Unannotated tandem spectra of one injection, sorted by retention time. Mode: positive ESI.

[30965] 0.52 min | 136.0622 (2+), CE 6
    109.060 [63]
    117.990 [60]
    119.028 [94]
    138.026 [42]
    138.051 [100]
    138.274 [28]

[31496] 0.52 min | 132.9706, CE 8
    105.067 [30]
    107.048 [55]
    107.101 [5]
    108.040 [42]
    113.962 [62]
    116.050 [27]
    132.972 [100]

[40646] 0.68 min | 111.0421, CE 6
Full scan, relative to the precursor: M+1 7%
    110.073 [1]
    111.042 [100]
    111.079 [6]

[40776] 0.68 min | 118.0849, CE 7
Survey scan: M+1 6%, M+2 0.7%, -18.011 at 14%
    117.087 [1]
    118.062 [5]
    118.085 [100]

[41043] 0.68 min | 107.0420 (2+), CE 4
    109.074 [100]

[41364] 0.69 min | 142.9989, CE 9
    102.012 [79]
    106.961 [60]
    108.000 [52]
    108.041 [52]
    117.099 [70]
    125.022 [17]
    125.066 [100]
    127.020 [65]

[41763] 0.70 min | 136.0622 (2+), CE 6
    101.016 [24]
    107.048 [10]
    108.040 [12]
    109.075 [12]
    109.100 [23]
    109.140 [2]
    119.029 [22]
    119.485 [10]
    120.041 [11]
    136.060 [100]

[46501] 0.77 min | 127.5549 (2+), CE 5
    100.957 [29]
    106.062 [47]
    109.026 [100]
    111.040 [4]
    112.047 [16]
    114.040 [12]
    129.073 [15]
    129.992 [51]
    130.159 [39]
    208.298 [30]

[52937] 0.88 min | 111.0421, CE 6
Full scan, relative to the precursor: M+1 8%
    110.036 [1]
    111.042 [100]
    111.078 [13]
    111.102 [1]

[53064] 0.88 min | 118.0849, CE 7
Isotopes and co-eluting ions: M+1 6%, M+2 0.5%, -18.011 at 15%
    118.085 [100]

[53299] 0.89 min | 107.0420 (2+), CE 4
    107.057 [23]
    107.083 [17]
    108.067 [78]
    108.078 [100]
    108.098 [2]
    108.243 [7]

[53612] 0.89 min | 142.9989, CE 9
    103.033 [37]
    103.954 [15]
    111.044 [63]
    117.042 [29]
    125.068 [100]
    142.997 [43]

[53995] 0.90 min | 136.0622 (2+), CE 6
    101.014 [16]
    107.048 [18]
    107.079 [7]
    109.064 [22]
    119.025 [36]
    136.058 [100]
    137.728 [1]
    138.051 [13]

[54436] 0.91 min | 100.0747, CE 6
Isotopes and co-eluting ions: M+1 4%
    100.047 [31]
    100.082 [100]

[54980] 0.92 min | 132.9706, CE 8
    105.067 [32]
    116.007 [23]
    132.969 [100]

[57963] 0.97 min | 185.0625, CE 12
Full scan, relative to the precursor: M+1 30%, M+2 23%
    107.044 [6]
    127.022 [100]
    128.021 [17]
    129.021 [3]

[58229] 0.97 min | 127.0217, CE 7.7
    100.052 [9]
    100.957 [6]
    101.033 [1]
    110.007 [15]
    110.020 [7]
    110.970 [7]
    127.021 [100]

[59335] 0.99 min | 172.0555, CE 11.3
    100.955 [4]
    112.966 [20]
    113.042 [3]
    113.962 [27]
    114.014 [100]
    114.945 [6]
    115.015 [22]
    116.993 [7]
    126.965 [4]
    129.991 [14]
    130.976 [36]
    131.927 [20]
    132.023 [2]
    139.985 [6]

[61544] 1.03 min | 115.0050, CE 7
    112.967 [31]
    115.005 [100]

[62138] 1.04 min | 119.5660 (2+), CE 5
    101.023 [72]
    103.053 [49]
    104.070 [10]
    108.557 [100]
    121.097 [40]
    122.057 [37]

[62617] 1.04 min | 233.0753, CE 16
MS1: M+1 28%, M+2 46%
    116.994 [100]
    117.991 [17]
    118.990 [16]
    132.971 [5]
    133.926 [5]
    141.048 [4]
    175.033 [4]

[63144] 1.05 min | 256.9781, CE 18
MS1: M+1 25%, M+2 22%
    100.021 [5]
    113.984 [7]
    114.979 [8]
    115.975 [10]
    124.916 [3]
    141.038 [30]
    142.997 [100]
    143.026 [3]
    150.059 [7]
    155.034 [13]
    157.031 [4]
    158.023 [4]
    158.957 [14]
    160.000 [11]
    200.969 [18]

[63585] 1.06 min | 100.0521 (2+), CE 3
    137.651 [100]

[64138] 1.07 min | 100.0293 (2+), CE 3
    102.090 [100]
    117.038 [41]

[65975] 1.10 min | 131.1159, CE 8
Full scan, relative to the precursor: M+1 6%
    113.105 [1]
    114.099 [1]
    129.098 [1]
    131.116 [100]

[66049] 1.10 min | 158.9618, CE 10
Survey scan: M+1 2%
    113.068 [100]

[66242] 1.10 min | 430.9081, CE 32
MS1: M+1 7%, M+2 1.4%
    138.899 [17]
    158.962 [100]
    196.859 [13]
    224.098 [4]
    229.971 [16]
    429.208 [18]

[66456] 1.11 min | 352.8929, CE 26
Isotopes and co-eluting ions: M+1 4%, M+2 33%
    115.994 [15]
    128.070 [10]
    130.084 [20]
    136.968 [19]
    158.962 [100]
    190.015 [14]
    266.136 [24]

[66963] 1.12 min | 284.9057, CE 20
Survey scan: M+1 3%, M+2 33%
    110.059 [60]
    134.999 [100]
    143.030 [55]
    146.078 [26]
    158.965 [38]
    165.096 [67]
    167.090 [19]
    185.041 [86]
    205.070 [38]
    213.029 [23]
    229.074 [27]
    244.075 [62]
    248.103 [13]
    249.117 [61]

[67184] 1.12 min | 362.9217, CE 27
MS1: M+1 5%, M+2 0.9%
    121.074 [15]
    137.018 [13]
    143.030 [11]
    145.074 [3]
    154.047 [6]
    154.963 [7]
    158.961 [100]
    173.035 [8]
    183.048 [5]
    183.108 [5]
    200.048 [9]
    214.062 [5]
    215.098 [4]
    232.080 [7]
    244.076 [5]
    272.129 [6]
    273.137 [12]
    327.147 [4]

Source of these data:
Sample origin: Homo sapiens
Mass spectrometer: Agilent 6550 QTOF
Material: follicular fluid
Clinical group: unexplained infertility
Method: RPLC positive mode
Run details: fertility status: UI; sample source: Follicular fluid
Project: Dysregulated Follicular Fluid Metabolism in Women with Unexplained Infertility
